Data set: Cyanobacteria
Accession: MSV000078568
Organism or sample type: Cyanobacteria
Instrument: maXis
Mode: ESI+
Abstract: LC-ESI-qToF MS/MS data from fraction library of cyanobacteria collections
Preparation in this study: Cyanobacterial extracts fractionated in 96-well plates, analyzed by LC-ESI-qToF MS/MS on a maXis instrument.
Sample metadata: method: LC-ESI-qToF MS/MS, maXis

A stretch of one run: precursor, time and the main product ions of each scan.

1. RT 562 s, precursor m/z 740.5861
535.3222:1000
536.3234:335
158.9659:105
294.9445:103
408.8078:103
594.4433:101
227.9351:97
99.0354:96
493.3809:96
511.2813:96
221.0952:94
389.2164:94
433.8646:94
655.3810:94
165.0701:92
173.0151:92
226.9570:92
634.8785:92
349.2010:88
388.2580:88
460.4691:88
161.1335:86
709.9734:86
275.0595:84
313.2688:84
349.1608:84
457.1615:84
161.1032:82

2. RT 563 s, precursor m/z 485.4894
341.1752:1000
342.1784:535
345.1625:390
239.0632:365
482.8315:359
337.1500:346
483.5246:327
377.2216:314
166.0254:308
179.0368:302
105.0633:296
198.1073:296
336.1459:296
359.1846:289
197.0556:283
315.3285:283
479.3093:283
255.2890:277
369.2598:277
390.7286:277
412.2463:270
453.2931:270
478.7910:264
277.0561:258
309.2378:252
363.2579:252
433.7685:252
128.1503:245

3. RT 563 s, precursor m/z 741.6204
535.3201:1000
536.3242:357
219.1679:286
456.4588:286
185.0941:276
664.4048:261
177.1248:236
259.1059:226
385.2164:226
199.1029:221
306.8384:221
550.3357:221
226.9473:216
383.2478:216
422.1883:216
423.1948:216
534.3295:216
708.4547:216
246.1797:211
427.2284:211
661.5611:211
273.1844:206
361.1975:206
469.2681:206
185.1293:201
287.1057:201
356.3015:201
387.2435:201

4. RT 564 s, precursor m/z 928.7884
216.1413:1000
924.6364:607
739.4566:569
925.6144:543
217.1452:431
430.9174:420
587.4639:415
226.9484:362
714.4421:351
713.4468:330
218.1445:319
413.2163:314
446.2488:308
897.4670:303
771.7194:293
764.3625:287
493.1970:282
237.1102:277
133.0990:271
831.4582:266
315.2823:255
299.0660:250
740.4653:250
749.5366:250
774.4637:250
859.2756:250
494.8113:245
519.0986:245

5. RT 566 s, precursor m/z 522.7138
520.5799:1000
520.7552:818
384.7492:714
469.1733:714
192.1726:701
355.0293:675
215.1552:662
513.2893:662
381.7339:649
417.2391:636
177.1301:610
306.9012:610
447.3513:610
513.3704:610
220.9321:597
151.1018:584
243.1698:571
414.9903:571
466.6809:571
479.7103:571
489.3028:571
135.0484:558
185.1781:545
247.1612:545
456.8246:545
512.3430:545
520.8933:545
142.9397:532

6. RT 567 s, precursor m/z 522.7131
520.5856:1000
216.1463:876
519.8070:876
520.3958:854
232.2182:674
520.3109:640
447.0364:629
190.0217:607
377.2340:584
455.2786:584
270.3165:551
284.2708:551
474.8811:528
367.2290:506
495.3971:506
247.2054:494
283.1825:461
388.8511:461
265.1751:450
516.9893:450
520.7606:450
228.1364:438
339.2439:438
453.5266:438
478.3827:438
209.0954:427
409.8667:427
435.3083:427

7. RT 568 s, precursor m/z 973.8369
843.4712:1000
648.4989:966
971.5964:949
158.9659:864
172.0688:864
457.3317:830
971.7100:830
219.1740:813
278.2072:796
596.7065:796
599.0079:796
838.5101:796
275.1190:780
737.5088:780
342.1935:762
353.1838:762
161.1335:746
690.4311:746
777.3870:746
884.5854:746
239.1744:729
635.8918:729
537.1725:712
658.3519:695
923.4502:695
345.2076:678
348.2571:678
527.2884:678

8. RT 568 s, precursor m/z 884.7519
695.4327:1000
218.1448:471
669.4172:418
802.3014:412
805.5435:412
882.5971:412
226.9517:406
252.9832:341
522.6125:329
824.5579:329
282.8901:318
523.6054:312
132.9639:294
233.1805:294
589.6305:294
745.7781:294
610.8669:288
389.2635:282
696.4329:282
752.9420:282
335.1476:277
881.5633:277
646.2812:259
554.3214:253
323.2763:247
403.2383:247
436.1432:247
520.7879:247

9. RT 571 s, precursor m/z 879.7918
216.1407:1000
217.1391:266
696.4287:249
798.3407:233
695.4260:201
803.3467:184
466.5440:173
800.3221:165
815.5300:149
712.3062:135
496.0481:133
348.3238:127
575.2564:127
670.4186:127
233.1925:122
239.1374:122
243.1018:122
412.0852:122
426.3205:119
495.2994:119
559.2844:119
617.3267:119
702.8734:119
72.8765:117
162.0795:117
479.3012:114
866.5493:114
868.4424:114

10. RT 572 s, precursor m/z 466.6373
372.2260:1000
464.3073:933
214.2581:882
450.4634:882
376.7972:864
386.2969:848
258.9045:814
268.7006:814
405.2946:814
243.2865:797
313.2757:729
158.9633:712
264.9268:695
320.3525:695
315.0145:678
214.1497:661
181.1199:644
305.2480:627
432.8330:627
364.1958:610
450.4972:610
289.0346:594
448.3499:594

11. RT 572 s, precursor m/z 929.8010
927.5560:1000
589.4785:763
926.5909:753
226.9451:667
259.0838:645
867.4654:645
739.4637:634
740.4621:634
314.2733:624
608.7928:570
279.2269:559
333.1794:559
857.5225:559
221.1513:548
233.2229:548
297.1940:548
178.1143:538
184.1319:516
296.1829:505
313.2686:505
362.8868:505
597.4355:505
490.2503:462
730.3599:462
866.0567:462
168.0775:452
296.1589:452
522.6102:452

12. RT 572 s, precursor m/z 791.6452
489.2481:1000
789.5069:1000
543.2808:467
490.2295:362
226.9519:332
133.1130:306
130.0792:286
145.0982:286
242.8754:266
788.4924:266
588.8332:261
141.0596:256
185.1377:256
311.2537:256
787.4978:246
187.0842:241
680.4227:241
738.4437:241
189.1284:231
625.3226:231
163.1123:226
225.1077:226
234.1538:226
243.0868:226
615.4394:226
122.0633:221
179.0397:221
325.2076:221

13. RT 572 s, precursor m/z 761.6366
325.1252:1000
326.1269:261
544.2908:184
313.2722:163
535.2758:159
93.0701:132
522.6111:113
347.1957:111
543.2944:109
585.4482:109
633.8859:109
226.9473:106
185.0430:104
215.1234:104
386.1092:104
587.4578:100
402.3155:98
679.9141:98
213.1317:96
747.4877:96
158.9595:94
494.5911:94
266.1071:92
282.2277:88
325.0461:88
511.3104:88
574.2450:88
427.1879:86

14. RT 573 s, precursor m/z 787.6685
489.2453:1000
543.2920:633
785.4836:571
158.9668:301
490.2758:259
785.5460:255
311.3064:228
119.0831:216
313.2628:216
133.0983:208
217.1596:208
375.3231:208
652.8284:205
94.0402:201
255.2053:201
52.9709:197
205.1860:193
271.2247:193
701.4603:189
305.2119:185
379.9830:182
231.1788:178
515.8967:178
660.8969:178
201.1639:174
273.2282:174
288.9196:174
463.2831:174

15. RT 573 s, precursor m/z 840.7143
651.4057:1000
625.3913:684
226.9514:455
217.1462:363
626.3932:300
837.5744:247
216.1427:231
838.4932:224
652.4062:216
836.5909:212
566.8942:194
634.8845:182
700.5025:182
702.8644:173
653.4202:139
253.1481:135
362.9291:131
837.4888:126
837.5471:124
218.1358:118
456.3199:116
766.0828:116
175.1446:114
838.5687:112
315.1846:108
301.1010:106
466.5260:106
175.1077:102

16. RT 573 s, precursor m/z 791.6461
489.2498:1000
543.2896:440
789.5123:363
545.2905:274
771.5011:262
419.2851:258
490.2425:258
409.1584:242
262.1780:218
314.2773:210
690.3639:210
509.2800:206
521.3006:206
183.0644:202
290.2136:202
544.3039:202
290.1526:198
359.2573:198
758.5173:198
536.8779:193
788.5002:193
294.8731:189
661.1793:189
133.0972:185
554.2002:185
148.0891:181
187.1471:181
778.5534:177

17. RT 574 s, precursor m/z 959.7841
957.5507:1000
537.3082:722
655.3394:589
228.7803:399
259.0778:348
705.3458:348
188.1284:329
584.2749:329
200.9554:323
936.4801:323
191.1428:316
226.9532:310
597.4316:310
795.5021:304
341.3220:298
179.1412:291
336.9281:291
385.3087:291
400.1796:291
405.1350:291
480.5488:291
158.9636:285
211.1090:285
349.1233:285
917.4645:285
369.3489:278
381.2997:278
508.3210:278

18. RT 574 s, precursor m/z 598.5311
521.4971:1000
596.3815:985
210.1156:900
522.9023:886
254.1433:872
595.4108:772
257.2202:743
416.2694:729
526.3344:700
448.8227:643
226.9499:629
332.1274:614
341.2264:614
318.1450:600
509.4163:586
595.9296:586
326.9005:571
362.9177:571
556.8126:571
159.1167:557
363.2476:557
514.2831:557
158.9636:543
558.2974:543
200.9441:528
299.0017:528
527.8237:528
344.1698:514

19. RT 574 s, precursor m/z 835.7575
216.1414:1000
625.3926:239
651.4068:229
226.9514:209
217.1428:117
652.4037:109
218.1341:86
833.5340:85
627.3605:80
566.8851:79
634.8994:69
745.7468:68
832.5621:68
831.5114:64
206.9832:62
391.1941:62
626.3839:61
344.2030:60
361.1967:59
276.1865:58
677.4387:58
818.5329:58
296.1628:54
498.3163:54
466.5380:53
703.8903:53
400.2313:52
465.2519:52

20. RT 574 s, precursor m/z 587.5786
521.3228:1000
585.3047:918
331.2372:822
514.8611:794
585.2558:794
130.0862:781
585.8381:767
584.3881:754
227.0799:713
553.4228:713
554.3692:699
553.8911:685
516.8315:671
490.3612:658
553.3604:644
552.1991:630
93.0549:617
270.1382:603
331.1779:603
335.2573:603
449.4679:603
554.4954:589
263.2036:575
336.9099:575
575.3098:575
160.9140:562
235.2045:562
373.9871:562

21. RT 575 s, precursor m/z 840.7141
651.4050:1000
625.3917:594
652.4066:387
216.1403:359
226.9479:356
362.9220:346
837.5324:299
627.3987:276
838.2454:267
838.5756:260
838.5197:254
430.9091:229
836.5634:225
218.1379:216
837.4906:216
498.8969:210
217.1442:203
702.8606:200
634.8638:187
214.1237:184
838.4438:184
218.0934:181
582.7651:181
770.8375:178
630.4192:175
705.8369:171
547.6933:168
703.0060:168

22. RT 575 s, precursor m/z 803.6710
497.3062:1000
677.3801:300
800.5165:281
348.2900:267
551.2834:252
203.0550:244
498.3132:241
801.5187:230
253.1701:222
775.6904:215
521.3423:207
226.9527:200
424.0723:200
801.1987:200
346.3918:196
492.2399:196
800.2036:193
623.4734:189
261.1188:185
401.2509:185
329.1786:181
435.3583:181
473.1742:181
594.3903:178
215.1178:174
414.7480:174
493.2868:170
531.1937:170

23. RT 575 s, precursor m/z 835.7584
216.1415:1000
626.3883:328
651.4035:316
833.5366:280
625.3865:236
242.9221:161
831.4972:159
226.9482:154
566.8935:147
508.5764:145
814.9035:140
832.5256:140
433.2599:128
496.2968:128
653.2104:125
634.8677:123
421.1064:120
123.0438:116
200.9468:116
545.2975:116
313.2709:113
328.1391:113
360.2800:113
651.4772:113
199.1483:111
240.2375:111
467.2324:111
470.8612:111

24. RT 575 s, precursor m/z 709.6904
439.2794:1000
497.3172:987
480.3174:973
479.3037:891
492.8759:863
706.4610:822
498.3229:699
207.1692:685
437.3081:685
420.2616:671
198.0182:644
356.8397:644
587.2461:644
707.2968:644
645.5380:630
134.0953:617
393.2077:617
597.4230:617
642.4273:617
663.7500:617
371.1598:603
542.8328:603
572.6396:603
226.9510:589
707.5191:575
239.1468:562
354.2769:562
400.7767:562

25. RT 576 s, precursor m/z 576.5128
574.3961:1000
574.9182:978
573.4026:779
268.1661:547
346.7994:547
219.0966:516
414.7358:516
439.2576:516
454.2942:516
200.9440:505
509.2812:494
566.3948:494
239.1653:474
301.1940:463
455.4444:442
511.1422:442
565.8219:442
221.1989:432
558.9367:432
576.5129:432
308.8817:421
333.0708:421
393.2156:421
258.2743:400
321.1939:400
322.2147:390
439.1533:390
461.3452:390

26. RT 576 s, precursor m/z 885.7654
681.4106:1000
883.5867:571
216.1432:557
695.4346:530
64.9664:510
713.3846:463
533.2589:457
277.2121:443
682.4147:443
882.5460:416
409.1979:389
160.0843:376
219.1768:362
522.5997:362
375.1225:349
549.2725:336
733.7733:336
666.3716:329
814.4965:316
220.9294:309
271.1526:309
881.5539:309
314.2661:302
347.1697:302
566.8773:302
584.1873:302
599.4556:302
177.1171:295

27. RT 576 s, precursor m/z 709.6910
438.2769:1000
497.3141:779
644.4911:731
707.5481:596
521.6735:587
692.5342:558
677.4670:510
442.8888:471
479.3105:471
510.8582:452
226.9533:432
525.2839:432
575.4000:432
297.1940:423
400.1709:423
707.4811:423
337.2710:414
494.5695:414
690.4933:414
164.9243:404
466.5310:404
499.2843:404
660.4772:404
146.1122:394
300.8967:394
336.2558:394
351.2714:394
436.9911:394

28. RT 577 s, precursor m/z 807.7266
805.5033:1000
804.5022:549
313.1512:481
497.3102:477
549.2570:458
475.3919:386
803.5395:356
803.4861:352
677.3887:348
235.1292:333
641.4102:330
498.3089:303
789.5583:265
313.2668:257
373.1864:246
112.0161:231
418.3279:212
347.1474:204
369.1456:204
789.6363:204
191.1424:201
291.1902:201
416.3174:201
430.9036:197
311.2486:193
329.8749:193
500.2630:193
751.5170:193

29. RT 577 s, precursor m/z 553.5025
142.9360:1000
191.8529:808
551.3553:808
297.9801:671
399.7530:671
525.3113:671
200.9466:630
504.7685:630
328.1532:616
214.1554:603
247.1614:603
301.1626:603
362.9284:603
205.1945:575
483.8515:575
551.0742:575
369.2526:548
158.1289:534
405.1944:534
374.2366:521
550.3691:493
551.8967:493
225.1644:479
227.0285:479
244.9078:479
383.3457:479
395.4043:479
419.8288:479

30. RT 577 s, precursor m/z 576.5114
439.2487:1000
568.2806:917
162.1048:900
352.2455:883
573.9016:867
383.2755:833
419.8206:833
508.1227:800
566.4083:800
512.3210:733
528.9526:717
291.1597:700
546.9245:700
573.6251:700
444.8887:683
545.3294:667
358.2578:650
363.1446:633
558.4751:633
358.1411:617
359.8114:617
381.3107:617
300.1826:600
306.8981:600
531.3811:600
164.9191:583
369.3444:583
469.3678:583

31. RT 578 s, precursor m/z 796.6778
581.3680:1000
607.3831:835
216.1398:425
226.9517:366
582.3711:313
583.3603:268
608.3834:249
217.1438:228
794.5400:228
792.5494:190
793.5391:182
592.8100:156
629.2852:146
733.5367:133
541.3407:131
609.3889:131
129.0744:129
465.7752:125
721.2892:123
791.4094:123
793.4987:123
794.1156:123
565.3295:118
736.5120:118
314.2805:114
650.9235:114
237.2150:112
287.2007:112

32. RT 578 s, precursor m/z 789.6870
216.1410:1000
497.3066:113
217.1446:98
315.1960:80
311.2539:76
218.1520:63
277.2123:59
533.2653:57
787.5073:56
135.1227:53
599.5243:52
338.3026:51
666.7215:49
226.9507:48
217.1241:46
314.2734:46
425.3434:46
169.0981:45
291.1837:45
654.7979:45
719.2598:45
453.1962:44
471.2929:44
160.0768:42
198.0013:42
701.4975:42
787.3559:42
181.0933:41

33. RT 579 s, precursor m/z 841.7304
226.9487:1000
625.3804:486
651.4084:441
669.3645:441
838.5254:356
497.3143:350
216.1168:328
430.9178:328
838.4401:305
228.9605:299
240.1415:299
222.1496:294
774.7419:294
298.2377:288
521.3234:283
543.0546:283
686.3683:283
131.0729:277
277.1789:260
702.8590:260
83.0789:254
368.2934:254
598.3452:254
660.8370:254
762.1317:254
807.4664:254
288.9161:249
135.9705:243

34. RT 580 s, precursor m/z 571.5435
142.9376:1000
569.2909:635
161.1156:452
497.2852:426
228.0310:417
313.2861:417
235.2054:409
305.2269:409
311.2852:400
406.3969:400
249.0954:391
565.3921:391
454.2087:374
210.0805:365
226.9475:365
413.8563:365
237.2270:356
569.3868:356
400.2783:348
449.3699:348
569.4670:348
555.4880:339
310.9938:330
568.8593:330
164.9242:322
566.0151:313
530.1400:252

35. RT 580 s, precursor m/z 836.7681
216.1443:1000
226.9536:853
219.1750:822
702.8718:542
652.4011:504
269.8924:488
491.2596:481
215.1554:465
833.5259:450
163.1154:434
791.9460:426
753.8370:411
247.1582:403
359.2566:395
383.3105:395
669.3734:395
245.2006:388
362.9274:388
494.5775:388
193.0842:380
179.1035:372
218.1483:372
200.9550:364
489.2460:364
412.2184:357
498.3219:357
165.0853:349
677.4461:349

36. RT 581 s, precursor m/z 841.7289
566.8898:1000
627.3801:973
226.9492:928
839.5449:920
837.5287:821
498.9026:669
738.2767:571
638.3807:545
637.3949:518
103.0540:509
613.3092:500
625.3893:500
702.8560:491
300.8971:473
411.7827:473
164.9270:464
185.0513:464
501.3413:464
430.8567:455
704.8751:455
218.1286:446
805.0040:446
728.7911:437
273.2179:429
333.1398:429
492.2134:429
495.1936:429
828.9837:429

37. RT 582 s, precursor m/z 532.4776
529.3996:1000
530.3492:944
128.9539:704
521.3654:704
142.9407:676
349.2572:676
232.1275:648
233.1747:648
521.8699:648
273.1754:634
298.9330:606
529.3565:606
168.0210:577
279.2374:577
318.9761:577
133.0627:564
395.2270:564
399.2579:564
496.3371:564
529.8923:564
363.0808:549
223.1032:535
346.1181:535
529.4689:535
226.9480:507
334.8166:493

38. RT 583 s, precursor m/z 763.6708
313.2724:1000
585.4504:266
314.2783:208
347.2243:207
603.4662:162
545.4198:159
748.4938:129
349.2424:126
509.2752:124
249.1494:117
747.5023:117
325.1225:115
193.1233:112
239.2414:112
257.2414:103
159.1317:102
425.3234:102
237.1785:96
748.5373:96
629.8452:93
761.4865:90
173.1017:88
315.2784:88
364.1775:88
517.2750:88
226.9489:87
505.3838:87
349.1940:85

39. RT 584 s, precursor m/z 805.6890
759.4642:1000
760.4683:786
497.3084:755
678.4374:358
569.3300:345
677.4250:311
313.2741:306
787.4924:278
788.5048:254
803.4965:223
638.3923:213
301.0882:197
570.3336:188
583.3425:152
637.3908:143
383.1668:131
185.0380:128
329.1198:126
373.1111:126
226.9521:124
761.4708:124
567.3125:121
719.4351:116
499.3118:109
315.1075:104
639.3936:104
549.2610:103
429.1780:94

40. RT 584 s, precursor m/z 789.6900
497.3087:1000
315.1948:554
313.2711:547
787.4981:513
533.2734:480
216.1430:382
218.1429:304
569.3337:274
627.4762:257
220.1726:253
785.4833:243
314.2858:226
263.1480:216
489.2350:213
785.5479:206
498.3108:189
226.9496:186
498.3639:182
358.7813:179
489.2809:176
787.3937:176
771.4908:172
535.3238:169
133.1028:166
518.2833:166
391.2049:162
507.4004:162
517.2609:162

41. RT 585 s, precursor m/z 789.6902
497.3102:1000
498.3129:487
533.2677:451
216.1379:337
787.4911:264
569.3282:238
161.0977:210
302.2230:184
383.1722:181
534.2761:171
782.0189:148
158.9705:142
225.1340:142
275.2000:142
488.3959:142
187.0865:137
124.1162:135
351.2147:132
436.1420:132
297.1796:130
173.0983:127
249.1766:127
517.2791:127
533.3588:127
605.4788:127
786.0419:127
243.0797:124
352.9323:124

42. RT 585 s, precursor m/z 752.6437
587.4632:1000
537.3362:755
314.2753:588
563.3580:562
257.1893:498
538.3406:498
710.3826:429
588.4692:343
709.3744:335
172.1179:330
711.3919:330
313.2719:318
564.3588:313
749.5155:313
524.0657:283
333.2368:279
280.0981:262
750.4692:253
97.9410:245
116.0597:245
239.1737:245
347.2122:245
383.2241:240
427.2444:236
129.0618:232
258.1903:232
167.1444:227
597.7211:227

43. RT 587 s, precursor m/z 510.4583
508.5793:1000
142.9372:181
507.3381:113
508.4140:100
226.9466:98
185.1315:90
301.1786:84
270.3154:82
508.8835:80
508.4445:77
442.8671:76
254.1354:73
454.6736:73
499.3591:73
284.2862:72
206.0554:69
199.1276:68
327.2261:68
508.3487:68
508.7234:66
256.2876:65
350.2339:64
381.6550:64
473.1198:64
180.0735:62
210.1143:61
452.5545:61
230.2140:59

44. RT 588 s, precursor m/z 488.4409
486.5053:1000
485.7854:872
478.8416:681
356.9128:660
415.4186:607
387.2148:596
485.3390:596
488.4464:585
335.2187:574
362.0591:574
475.2646:553
486.2761:553
421.2102:543
161.0771:532
254.1416:532
465.8629:521
486.3680:521
281.9389:510
293.2197:500
113.1323:468
123.1137:468
158.9626:468
218.9187:468
302.2015:468
439.2842:468
477.8407:468
109.0989:447
288.9185:436

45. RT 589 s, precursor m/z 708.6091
493.3120:1000
520.3272:733
519.3250:516
466.5228:359
494.5621:346
706.4773:318
494.3108:304
467.5421:295
446.8574:276
179.0681:263
298.1367:249
109.1030:244
216.1422:240
507.3805:240
207.0821:235
232.9046:230
599.1216:230
369.2624:221
407.2460:217
430.9203:217
173.1372:212
184.1256:212
263.1696:212
441.7986:207
517.9507:207
646.4396:207
160.1213:203
312.2606:203

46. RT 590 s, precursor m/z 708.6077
493.3121:1000
519.3294:708
413.2653:672
313.2693:296
314.2755:237
217.1412:230
706.4700:208
353.1262:194
575.2684:194
643.8810:194
133.0872:190
219.2134:190
232.9030:190
706.1348:190
694.5702:186
706.9494:186
447.9142:182
527.4323:179
675.4407:179
158.9652:172
494.3081:172
704.3592:172
450.3307:168
674.4171:168
228.1444:164
277.1315:164
525.8385:164
540.9124:164

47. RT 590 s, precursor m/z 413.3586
371.1579:1000
145.1007:675
382.1841:675
410.4641:675
349.1325:637
215.0321:624
411.1833:611
146.1140:598
358.2904:598
245.0170:571
132.9816:558
190.9547:558
203.0018:558
231.0511:558
347.1201:558
410.2436:546
213.0146:533
105.0671:520
133.1148:507
252.0555:507
300.8093:507
313.1899:507
322.6741:507
332.1219:507
173.1269:494
262.0348:494
411.2985:494
279.0396:481

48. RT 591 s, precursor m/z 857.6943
789.5162:1000
790.5121:320
226.9470:194
791.5224:188
855.5214:176
466.5319:172
467.5356:162
793.4810:158
497.3169:131
795.5007:124
787.5051:113
794.4813:111
159.1184:109
788.4913:108
811.5090:108
809.4576:101
158.9637:97
352.0502:95
793.5670:95
468.3709:93
853.4918:83
232.9031:81
382.7524:79
589.4735:79
173.1296:77
277.9174:77
490.7554:77
631.4211:77

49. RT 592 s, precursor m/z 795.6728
793.4838:1000
791.5176:286
792.5182:211
792.5783:131
313.2720:129
593.3691:113
243.0855:69
197.1362:61
227.9582:60
226.9494:59
222.1134:58
609.4096:58
793.3500:57
229.1375:56
275.2632:56
373.2198:56
653.4975:56
658.4719:56
50.9923:54
445.2735:54
591.3336:53
723.2544:53
774.7950:53
498.3116:51
524.8080:51
262.9893:49
441.2055:49
611.3564:49

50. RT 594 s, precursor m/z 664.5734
475.2986:1000
449.2880:906
661.4972:746
662.5051:675
450.2899:663
599.4254:568
662.4443:444
313.2761:438
123.0765:355
595.4734:349
599.8930:337
662.7610:337
662.2671:331
641.3917:302
661.9701:302
346.7815:290
413.1798:284
598.8748:278
630.4471:278
596.6805:272
300.2406:266
594.4723:266
614.8655:266
218.1371:260
598.4171:260
226.9453:255
439.3307:255
544.4689:255

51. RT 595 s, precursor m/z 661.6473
449.2896:1000
475.2966:890
216.1462:843
659.5140:518
320.8636:407
227.1810:331
408.3200:320
253.8791:314
185.8881:297
333.2332:291
160.1192:285
642.4444:279
232.9088:267
312.1805:267
476.3083:267
524.3757:267
363.2121:262
183.1687:256
233.0766:256
314.8549:256
422.4579:256
552.3118:256
563.2385:256
578.6345:256
658.4032:256
104.0154:250
273.1381:250
381.1389:250
